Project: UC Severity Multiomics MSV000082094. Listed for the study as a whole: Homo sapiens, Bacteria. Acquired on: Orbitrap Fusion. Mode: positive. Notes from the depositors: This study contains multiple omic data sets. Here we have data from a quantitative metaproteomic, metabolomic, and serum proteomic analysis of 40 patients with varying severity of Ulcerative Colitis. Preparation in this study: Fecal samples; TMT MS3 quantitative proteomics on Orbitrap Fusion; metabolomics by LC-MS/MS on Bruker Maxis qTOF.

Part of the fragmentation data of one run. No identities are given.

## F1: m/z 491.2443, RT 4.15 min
mz,intensity
100.0765,7
120.0785,7
137.0592,23
155.0587,7
162.0905,9
174.1268,7
251.0874,100
252.0955,12
291.0746,8
368.1355,7

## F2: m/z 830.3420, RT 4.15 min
mz,intensity
180.1006,52
181.1059,10
182.1048,4
303.1680,100
304.1773,17
305.1454,6
305.1702,5
373.1773,5
403.1007,7
528.1713,6

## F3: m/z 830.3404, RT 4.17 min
mz,intensity
180.0989,58
181.1004,6
274.1525,4
303.1648,100
304.1653,28
305.1767,4
306.1458,4
528.1715,15

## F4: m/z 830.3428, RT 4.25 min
mz,intensity
180.1009,73
181.1045,11
303.1681,100
304.1704,22
403.0928,9
528.1779,15
529.1807,8

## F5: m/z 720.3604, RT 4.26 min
mz,intensity
166.0873,6
279.0972,5
283.1519,7
301.1518,7
350.1321,6
472.2064,100
473.2007,20
595.2722,9
596.2747,8
596.3174,5

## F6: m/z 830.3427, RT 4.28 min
mz,intensity
180.1003,79
181.1026,8
303.1678,100
304.1697,17
403.0924,11
528.1827,13
529.1725,4

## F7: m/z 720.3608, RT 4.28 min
mz,intensity
263.0919,5
301.1504,5
303.1698,6
337.1639,5
472.2041,100
473.2029,22
595.2616,5
595.3029,5
596.2747,9
720.3562,43

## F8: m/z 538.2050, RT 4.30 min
mz,intensity
137.0600,100
138.0629,16
151.0384,17
187.0748,18
189.0551,13
215.0697,66
261.0913,20
289.0879,25
306.0934,12
321.1138,56

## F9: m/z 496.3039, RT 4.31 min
mz,intensity
124.9975,6
180.0977,15
184.0712,78
185.0733,5
186.0776,5
290.0980,7
319.2036,5
398.3371,100
399.3432,24
400.3427,6

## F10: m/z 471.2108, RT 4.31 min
mz,intensity
110.0713,11
124.0737,9
180.1006,9
284.1215,11
310.0988,10
328.1163,54
329.1178,17
345.1435,74
346.1284,100
347.1306,14

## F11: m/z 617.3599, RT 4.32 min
mz,intensity
196.1411,40
197.1315,34
214.1538,100
229.1523,21
242.1478,20
263.1380,96
337.2256,20
355.2310,37
373.1714,18
452.2173,19

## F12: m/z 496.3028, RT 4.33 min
mz,intensity
104.1103,5
180.0948,4
184.0711,100
185.0755,7
398.3344,100
399.3409,28

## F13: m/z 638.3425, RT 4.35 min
mz,intensity
213.1563,10
229.1518,100
230.1553,18
267.1665,23
345.1466,26
355.1610,14
482.2199,11
483.2286,11
502.2201,10
621.2872,17

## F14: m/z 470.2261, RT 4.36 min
mz,intensity
110.0703,7
156.0732,7
166.0835,6
180.1002,21
328.1178,10
345.1403,100
346.1428,20

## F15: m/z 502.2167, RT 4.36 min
mz,intensity
138.0890,15
180.0983,17
243.1135,14
275.1053,19
284.1139,12
343.1553,16
345.1418,100
346.1411,35
348.1283,48
361.1387,14

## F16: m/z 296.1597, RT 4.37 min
mz,intensity
96.0805,35
110.0590,41
124.0753,100
125.0836,18
136.0747,31
164.0680,33
180.0978,13
211.1214,35
283.1402,25
285.1563,68

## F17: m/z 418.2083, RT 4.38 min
mz,intensity
120.0799,10
162.0827,5
180.0996,15
234.1177,7
249.1339,11
294.1313,100
295.1381,23
385.0827,8
403.0871,8
416.3497,22

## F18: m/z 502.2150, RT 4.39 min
mz,intensity
138.0921,19
156.0819,7
180.0976,17
275.0965,13
289.1136,13
299.1342,9
343.1591,12
345.1408,100
346.1436,21
348.1260,39

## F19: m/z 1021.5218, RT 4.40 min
mz,intensity
343.1603,5
467.2407,4
591.3143,100
592.3171,40
593.3210,12

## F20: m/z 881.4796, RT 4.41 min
mz,intensity
343.1645,17
591.3109,100
592.3142,49
593.3199,6
617.2455,5

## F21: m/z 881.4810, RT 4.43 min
mz,intensity
343.1657,15
344.1649,4
439.1795,4
467.2322,7
591.3132,100
592.3157,47
593.3170,13
617.2410,13

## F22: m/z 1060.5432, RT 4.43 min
mz,intensity
343.1583,5
528.2064,4
591.3166,100
592.3230,37
593.3247,10
613.3030,5

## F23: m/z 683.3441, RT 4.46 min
mz,intensity
166.0840,4
180.1030,8
243.0648,19
395.1151,32
396.1232,5
435.1889,100
436.1958,29
559.2679,10
560.2107,5
683.3499,23

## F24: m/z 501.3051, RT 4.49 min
mz,intensity
98.0992,37
116.0712,31
180.0992,12
188.1420,10
217.1686,57
245.1616,100
246.1699,26
273.1581,65
274.1566,10
375.1468,11

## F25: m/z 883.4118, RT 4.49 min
mz,intensity
250.1457,13
315.1389,13
323.0909,39
324.0959,13
439.1867,19
493.2018,9
589.2581,8
617.2507,100
618.2535,20
883.4237,10

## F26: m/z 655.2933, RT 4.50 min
mz,intensity
183.1082,12
330.1550,11
345.1405,55
357.1408,15
358.1505,49
359.1634,100
360.1653,12
414.1554,12
482.2325,31
513.2075,12

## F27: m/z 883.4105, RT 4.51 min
mz,intensity
180.1010,12
323.0890,31
422.1569,14
439.1799,15
493.1995,12
589.2446,15
617.2451,100
618.2496,29
619.2396,12
883.4030,18

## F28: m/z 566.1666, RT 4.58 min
mz,intensity
137.0586,100
213.0513,35
277.0855,46
295.1030,13
305.0772,59
306.0851,14
323.0858,36
337.1023,60
338.0958,17
355.1124,13

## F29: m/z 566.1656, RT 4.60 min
mz,intensity
137.0589,100
138.0599,23
211.1417,22
213.0542,46
231.0657,31
277.0815,33
305.0801,59
306.0798,25
323.0874,74
337.1073,91

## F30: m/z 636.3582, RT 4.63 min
mz,intensity
183.1494,16
187.1443,52
211.1414,100
212.1465,18
215.1362,27
233.1430,14
239.1398,53
240.1411,15
257.1472,27
636.3582,18

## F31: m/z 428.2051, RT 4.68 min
mz,intensity
107.0506,12
137.0966,17
165.0900,100
166.0869,13
229.1335,10
235.1553,9
244.1160,29
245.1251,10
257.1251,17
258.1360,17

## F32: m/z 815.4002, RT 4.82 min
mz,intensity
137.0244,7
272.1266,66
273.1329,21
284.2154,5
397.1966,6
399.2188,7
417.1875,6
419.1926,100
420.1945,26
489.2770,7

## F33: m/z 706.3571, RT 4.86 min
mz,intensity
93.0736,9
194.0782,8
229.1489,13
287.1386,8
289.1564,8
456.2388,9
458.2044,100
459.2058,31
466.2261,9
706.3572,56

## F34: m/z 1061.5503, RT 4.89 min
mz,intensity
109.0648,5
369.1312,8
464.2145,11
465.2205,6
466.2220,4
589.3022,100
590.3072,60
591.3195,28
593.3267,4
611.2724,5

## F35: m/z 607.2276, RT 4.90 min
mz,intensity
283.0586,29
289.1546,100
290.1559,15
299.1385,27
301.0688,16
452.2198,15
462.2045,15
480.2137,38
481.2169,16
587.2886,15

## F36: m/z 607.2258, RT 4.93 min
mz,intensity
151.0393,11
166.0835,11
180.1010,14
283.0569,29
289.1506,100
290.1569,16
299.1338,10
301.0651,12
301.1509,12
480.2095,16

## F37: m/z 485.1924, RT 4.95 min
mz,intensity
151.0396,26
152.0727,7
179.0341,18
229.1305,25
245.1507,9
271.1407,9
289.1527,100
290.0629,8
290.1531,10
359.1543,25

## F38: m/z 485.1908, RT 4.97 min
mz,intensity
131.0853,7
151.0367,22
179.0324,23
197.0467,5
211.1502,5
229.1325,23
271.1448,12
289.1535,100
290.1557,12
360.1661,6

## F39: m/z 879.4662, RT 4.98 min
mz,intensity
177.0543,11
239.1361,10
265.1535,22
266.1635,8
439.1853,10
471.3152,8
587.3040,9
631.3047,27
703.3346,13
879.4740,100

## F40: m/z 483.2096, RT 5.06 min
mz,intensity
123.1184,6
149.0549,8
165.0540,25
195.0637,15
229.1331,33
230.1352,9
289.1499,100
290.1495,10
301.1481,8
302.1547,8

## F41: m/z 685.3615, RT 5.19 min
mz,intensity
271.1200,56
272.1241,15
395.1954,100
396.2013,28
436.1967,6

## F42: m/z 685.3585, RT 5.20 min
mz,intensity
271.1188,45
272.1241,21
395.1962,100
396.1978,23

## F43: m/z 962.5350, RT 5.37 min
mz,intensity
357.2784,64
358.2788,16
375.2841,14
376.2926,5
392.3128,100
393.3163,28
394.3076,4
397.2693,17
490.2796,9
491.2861,6

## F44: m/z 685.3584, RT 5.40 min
mz,intensity
271.1170,45
272.1232,14
273.1302,5
395.1913,100
396.1936,21

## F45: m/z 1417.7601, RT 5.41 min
mz,intensity
357.2746,100
358.2824,34
375.2869,37
473.2514,14
749.5599,14
767.5756,14
847.5369,30
848.5349,18
865.5443,29
945.5110,12

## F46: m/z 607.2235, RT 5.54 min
mz,intensity
139.0404,6
151.0352,19
188.0846,4
229.1350,10
289.1532,100
290.1579,20
301.0665,61
302.0692,15
319.0800,9
482.2396,4

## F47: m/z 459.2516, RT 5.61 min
mz,intensity
119.0886,12
135.1222,7
162.1099,100
163.1140,15
215.1089,8
217.1983,8
290.2137,10
298.1490,10
400.1806,24
401.1777,9

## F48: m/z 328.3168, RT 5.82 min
mz,intensity
98.9825,8
138.1258,3
159.1162,3
170.1518,21
186.1469,10
186.2192,45
187.2177,4
188.1613,61
189.1642,7
328.3171,100

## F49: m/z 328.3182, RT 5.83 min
mz,intensity
98.9836,6
112.9936,3
170.1545,21
171.1539,5
186.1454,4
186.2182,44
187.2225,10
188.1644,67
189.1684,8
328.3170,100

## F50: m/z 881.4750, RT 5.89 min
mz,intensity
124.0335,8
221.1908,8
303.1711,9
343.1599,11
399.3446,9
447.2555,8
465.2183,8
591.3121,100
592.3110,28
593.2953,8

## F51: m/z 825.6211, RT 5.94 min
mz,intensity
309.2538,28
310.2620,8
337.2498,16
355.2593,56
356.2652,13
373.2695,100
374.2735,28
391.2788,69
392.2850,13
435.2314,5

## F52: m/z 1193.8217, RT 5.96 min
mz,intensity
413.2622,100
414.2678,21
803.5460,36
804.5525,16

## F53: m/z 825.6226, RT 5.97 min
mz,intensity
309.2533,17
337.2594,10
355.2556,42
356.2614,22
373.2711,100
374.2758,17
391.2816,67
392.2852,22
417.3292,14
435.2465,12

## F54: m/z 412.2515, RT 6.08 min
mz,intensity
91.0551,20
93.0692,15
97.0895,11
107.0831,16
117.0678,15
119.0840,61
135.0813,21
159.1122,17
198.0555,10
412.2530,100

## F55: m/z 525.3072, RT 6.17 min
mz,intensity
95.0842,9
107.0869,7
184.0734,100
189.1630,9
195.1346,8
202.1372,7
215.1420,13
255.1687,7
269.1635,21
401.2679,7

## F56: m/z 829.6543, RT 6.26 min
mz,intensity
215.1778,22
299.2538,78
357.2758,100
358.2741,22
381.3116,21
383.3265,100
401.3374,40
417.3309,24
422.2581,22
440.2763,56

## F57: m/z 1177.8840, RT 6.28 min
mz,intensity
339.2671,8
357.2754,100
358.2762,28
375.2862,56
376.2929,11
393.2975,10
767.5776,13
785.5881,55
786.5979,36
787.5912,7

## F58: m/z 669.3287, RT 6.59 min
mz,intensity
107.0854,6
109.0993,5
123.0384,11
173.0954,5
196.1100,6
279.1140,7
432.9012,5
507.2680,100
508.2685,34
509.2648,6

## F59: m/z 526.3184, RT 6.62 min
mz,intensity
117.0665,4
119.0809,8
126.0225,23
131.0842,5
137.0965,7
165.0898,100
166.0957,14
187.1547,4
221.1517,7
263.1646,4

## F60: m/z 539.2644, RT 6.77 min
mz,intensity
123.0435,10
135.1198,10
163.1470,10
183.1095,10
241.1604,8
249.0655,9
265.1810,9
519.2805,8
524.2369,10
539.2610,100

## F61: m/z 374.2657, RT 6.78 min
mz,intensity
105.0679,11
107.0494,8
123.0433,100
131.0508,11
131.0880,6
145.0625,6
149.0602,10
163.0751,12
177.0921,6
374.2632,12

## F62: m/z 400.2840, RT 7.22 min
mz,intensity
93.0722,13
123.0437,100
131.0475,15
131.0869,10
133.0995,11
137.0243,8
145.0620,13
149.0568,11
159.0817,11
163.0732,10

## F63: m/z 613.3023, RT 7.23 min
mz,intensity
148.0007,9
202.0836,59
295.1469,8
297.1283,10
313.1514,100
314.1494,13
323.1419,23
325.1509,60
326.1547,14
354.1600,15

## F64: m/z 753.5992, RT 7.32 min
mz,intensity
149.1310,7
195.1357,9
223.1661,6
245.2240,6
249.1825,10
263.1981,8
323.2688,12
341.2806,18
359.2898,100
360.2935,27

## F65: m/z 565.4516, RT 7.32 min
mz,intensity
135.1180,14
165.0898,10
203.1775,11
242.2840,11
245.2253,11
249.1848,21
323.2737,11
341.2823,19
359.2906,100
360.2954,34

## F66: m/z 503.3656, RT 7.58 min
mz,intensity
95.0468,7
118.0958,6
153.0529,6
163.1510,10
175.1319,12
177.1667,7
181.0433,6
277.1407,6
309.1639,6
501.3589,100

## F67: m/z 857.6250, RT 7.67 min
mz,intensity
395.2517,12
396.2635,5
484.3485,8
485.3580,100
486.3600,27
487.3663,6

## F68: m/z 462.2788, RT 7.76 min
mz,intensity
112.9953,8
163.1107,11
165.0898,100
166.0853,8
177.0524,7
181.1224,7
208.1310,13
223.0590,7
231.0996,7
462.2809,10

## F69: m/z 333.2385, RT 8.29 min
mz,intensity
150.0892,12
152.1049,9
194.0806,11
195.0869,22
224.1258,100

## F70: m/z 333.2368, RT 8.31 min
mz,intensity
150.0901,5
152.1032,7
195.0869,12
224.1262,100

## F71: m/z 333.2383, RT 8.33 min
mz,intensity
152.1040,5
194.0789,5
195.0864,12
224.1266,100

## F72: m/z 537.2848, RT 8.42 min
mz,intensity
121.0611,7
135.1138,7
221.1233,9
437.2714,17
449.2223,9
508.2509,11
509.2900,50
510.2954,25
522.2660,8
537.2864,100

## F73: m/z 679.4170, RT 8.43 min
mz,intensity
107.0508,5
237.1051,5
281.1395,5
295.1557,5
313.1684,5
324.1864,5
325.1944,6
401.2304,5
433.2641,5
679.4217,100

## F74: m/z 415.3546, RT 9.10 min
mz,intensity
109.0634,6
109.1030,6
121.0629,7
123.0806,13
151.0733,100
152.0761,10
165.0904,8
177.0851,9
191.1038,19
205.1211,4

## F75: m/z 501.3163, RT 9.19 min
mz,intensity
107.0513,8
121.0633,7
139.0725,8
165.0913,6
183.0632,6
197.0809,7
209.0763,6
259.2059,6
287.1230,6
501.3162,100

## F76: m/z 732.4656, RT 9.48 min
mz,intensity
121.0630,11
123.0435,14
184.0725,27
195.1000,11
221.1140,11
237.1163,10
288.1598,11
306.1700,12
672.4464,12
732.4708,100

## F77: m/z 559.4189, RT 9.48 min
mz,intensity
123.0421,13
177.0876,100
178.0958,19
181.0780,8
191.1095,8
193.0807,8
193.1173,33
195.1000,20
309.1983,13
557.3836,9

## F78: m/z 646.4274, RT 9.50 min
mz,intensity
123.0385,10
193.0849,17
234.1504,21
262.1527,10
280.1548,29
283.1118,10
309.1610,13
329.1540,17
586.4118,16
646.4258,100

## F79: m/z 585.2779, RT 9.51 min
mz,intensity
123.0389,8
181.0755,8
193.0823,10
197.0746,10
223.0919,7
297.1211,9
299.1363,100
300.1383,30
301.1515,53
302.1556,14

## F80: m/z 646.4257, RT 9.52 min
mz,intensity
197.0804,9
234.1474,27
262.1422,9
280.1544,18
281.1565,7
474.2906,11
475.2936,8
534.2963,12
586.4156,17
646.4280,100

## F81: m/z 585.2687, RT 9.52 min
mz,intensity
137.0603,4
237.1104,6
271.1425,6
299.1372,100
300.1382,18
301.1521,46
302.1547,6

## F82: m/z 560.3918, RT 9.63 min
mz,intensity
190.1242,18
208.1350,10
218.1173,9
236.1264,23
254.1390,39
388.2503,37
448.2717,22
500.3763,37
501.3778,11
560.3980,100

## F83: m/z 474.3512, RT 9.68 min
mz,intensity
97.0680,9
193.0820,8
223.1254,9
249.0626,28
305.1212,11
313.1525,9
361.2284,8
362.2237,48
363.2282,20
474.3493,100

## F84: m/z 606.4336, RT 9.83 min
mz,intensity
190.1201,22
217.1203,20
235.1326,57
258.1466,41
276.1577,100
322.1628,73
336.1769,41
382.1765,22
434.2934,29
606.4276,23

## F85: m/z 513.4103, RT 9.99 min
mz,intensity
137.0564,5
137.0905,5
139.0734,6
207.1025,6
209.0811,5
251.1298,4
267.1202,6
293.1346,6
511.2285,5
513.4087,100

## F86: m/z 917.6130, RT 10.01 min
mz,intensity
415.1725,98
471.2365,100
472.2416,23
527.2983,86
528.3020,31
563.2257,26
581.2361,49
619.2850,22
637.2988,33
675.3577,20

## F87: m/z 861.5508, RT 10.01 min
mz,intensity
415.1750,96
416.1795,29
471.2388,100
472.2460,31
527.3002,81
528.3030,26
563.2281,23
581.2391,38
582.2473,15
675.3596,22

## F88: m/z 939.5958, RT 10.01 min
mz,intensity
415.1778,10
416.1870,6
471.2305,7
472.2246,6
527.3015,5
528.3052,7
581.2314,5
693.3577,4
732.3975,5
939.5959,100

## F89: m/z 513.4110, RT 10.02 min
mz,intensity
101.0619,7
111.0843,9
123.0428,11
137.0582,10
209.0766,12
211.0931,6
229.1441,6
238.1067,6
305.1321,10
513.4158,100

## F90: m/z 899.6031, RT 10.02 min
mz,intensity
164.0893,4
181.1238,4
207.0967,4
209.1245,4
219.1719,40
264.1671,5
419.2236,3
467.2318,3
639.4141,3
899.5989,100

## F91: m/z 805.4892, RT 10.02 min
mz,intensity
149.0576,14
415.1763,100
416.1760,34
425.2507,13
471.2347,85
472.2428,23
527.2996,55
528.3058,17
563.2246,14
675.3622,17

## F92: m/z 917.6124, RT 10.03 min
mz,intensity
415.1729,74
416.1755,29
471.2368,82
472.2384,24
527.2990,100
528.3068,26
563.2281,23
581.2396,41
637.3008,34
675.3550,22

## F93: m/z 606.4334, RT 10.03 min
mz,intensity
192.0661,11
276.1601,27
277.1671,8
304.1540,21
305.1590,7
322.1613,100
323.1667,19
388.2839,8
434.2869,11
606.4303,7

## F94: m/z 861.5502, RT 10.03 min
mz,intensity
415.1711,100
416.1755,20
471.2348,64
472.2345,22
527.2975,68
528.3030,17
563.2307,16
581.2311,24
619.2861,17
675.3522,17

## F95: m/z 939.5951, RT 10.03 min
mz,intensity
415.1703,5
471.2233,4
472.2296,4
472.2528,6
582.2427,8
693.3595,5
694.3673,4
752.4511,4
806.4673,4
939.5894,100

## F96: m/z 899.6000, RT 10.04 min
mz,intensity
165.0825,6
203.1391,6
219.1716,62
220.1736,11
277.2135,6
287.1550,7
293.1337,5
363.1342,6
371.2419,5
899.6033,100

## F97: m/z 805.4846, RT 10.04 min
mz,intensity
163.1087,12
267.1251,10
325.1671,10
415.1712,100
416.1797,14
471.2408,71
472.2449,24
527.2975,52
563.2268,26
675.3343,10

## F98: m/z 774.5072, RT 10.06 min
mz,intensity
211.0905,17
223.0993,8
253.0932,9
309.1583,9
316.3039,9
369.1791,9
417.2191,10
714.4802,14
772.5041,14
774.5098,100

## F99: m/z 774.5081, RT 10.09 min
mz,intensity
181.0798,10
197.0766,8
223.1234,8
316.1518,9
334.1656,15
341.1508,8
397.1846,8
714.5182,8
772.4978,9
774.5104,100

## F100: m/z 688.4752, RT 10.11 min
mz,intensity
137.0550,19
183.0599,20
193.0850,13
197.0789,20
255.1170,19
308.1423,12
576.3483,23
628.4474,20
686.4485,24
688.4778,100

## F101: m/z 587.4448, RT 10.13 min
mz,intensity
137.0619,9
177.0874,100
179.0992,5
181.0840,8
183.0686,8
193.1167,29
194.1167,6
211.0586,7
329.1563,6
337.2346,16

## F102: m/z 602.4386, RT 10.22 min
mz,intensity
193.0870,15
195.0950,16
225.0769,10
227.0959,10
329.1466,16
488.2918,32
489.3009,10
490.3141,32
600.4175,32
602.4340,100

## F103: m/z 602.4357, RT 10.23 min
mz,intensity
197.0763,12
329.1613,20
376.1748,12
378.1891,20
421.2693,9
488.2972,10
490.3163,37
491.2989,11
600.4216,42
602.4406,100

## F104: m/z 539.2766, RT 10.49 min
mz,intensity
181.0795,11
237.1127,10
239.0886,11
251.1268,18
253.1063,10
265.0979,9
281.2968,12
282.2762,100
283.2806,20
299.3013,16

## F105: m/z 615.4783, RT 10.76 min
mz,intensity
124.0883,5
177.0875,100
178.0898,7
181.0881,7
193.1163,23
194.1197,5
195.0666,7
197.0736,6
337.2289,14
469.3489,7

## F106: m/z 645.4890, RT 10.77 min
mz,intensity
123.0416,10
177.0865,100
178.0875,11
193.1166,26
209.0777,9
265.1737,25
309.2000,11
337.2322,22
339.1515,12
469.3438,9

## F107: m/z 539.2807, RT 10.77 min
mz,intensity
123.0437,19
123.0809,18
177.0892,28
181.0845,19
195.0976,30
209.0741,21
237.1145,15
281.2982,16
282.2776,100
283.2788,17

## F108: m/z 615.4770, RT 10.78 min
mz,intensity
177.0865,100
178.0893,12
181.0836,5
193.1190,37
194.1249,5
195.0654,6
209.0769,6
309.2031,12
337.2333,15
469.3463,15

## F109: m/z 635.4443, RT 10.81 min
mz,intensity
183.0606,12
195.0958,17
293.1419,13
295.1521,13
329.1573,11
365.1848,11
521.3027,16
523.3331,24
633.4315,42
635.4421,100

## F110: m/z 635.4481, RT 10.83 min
mz,intensity
197.0774,11
237.1087,15
267.1177,15
295.1135,11
329.1493,10
337.1510,11
521.3202,14
524.3212,8
633.4232,24
635.4510,100

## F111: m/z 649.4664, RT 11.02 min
mz,intensity
123.0446,21
183.0656,18
213.0715,20
233.1138,15
286.1440,29
304.1516,15
537.3386,16
538.3453,14
647.4512,44
649.4651,100

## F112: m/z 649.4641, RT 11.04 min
mz,intensity
190.1207,12
213.0745,31
237.1124,13
286.1391,20
304.1487,12
490.3492,13
519.3397,11
535.3132,15
647.4399,44
649.4614,100

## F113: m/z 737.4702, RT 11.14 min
mz,intensity
183.0597,7
209.0759,11
267.1035,7
308.1470,9
377.1713,7
379.1497,6
381.1875,8
391.1332,6
423.3041,6
737.4735,100

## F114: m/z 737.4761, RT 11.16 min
mz,intensity
209.0780,5
221.0716,5
223.0934,5
251.1187,6
307.1373,6
308.1509,9
323.1788,6
377.1885,5
393.1874,5
737.4700,100

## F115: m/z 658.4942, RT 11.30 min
mz,intensity
181.0816,12
183.0587,11
197.0713,14
221.1233,10
544.3447,21
545.3477,10
546.3753,13
547.3700,9
656.4753,59
658.4921,100

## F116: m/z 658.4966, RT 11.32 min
mz,intensity
123.0428,12
209.0751,9
265.1196,8
432.2349,8
434.2526,19
544.3607,23
546.3759,28
547.3724,13
656.4886,39
658.4995,100

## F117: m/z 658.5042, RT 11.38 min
mz,intensity
181.0868,5
225.0782,4
255.1220,4
329.1541,4
367.1727,4
434.2449,6
546.3748,21
547.3738,9
656.4778,6
658.5007,100

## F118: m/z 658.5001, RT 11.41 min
mz,intensity
123.0419,4
225.0710,5
237.1472,4
313.1638,4
367.1741,5
434.2511,10
546.3752,30
547.3799,8
655.5551,4
658.4971,100
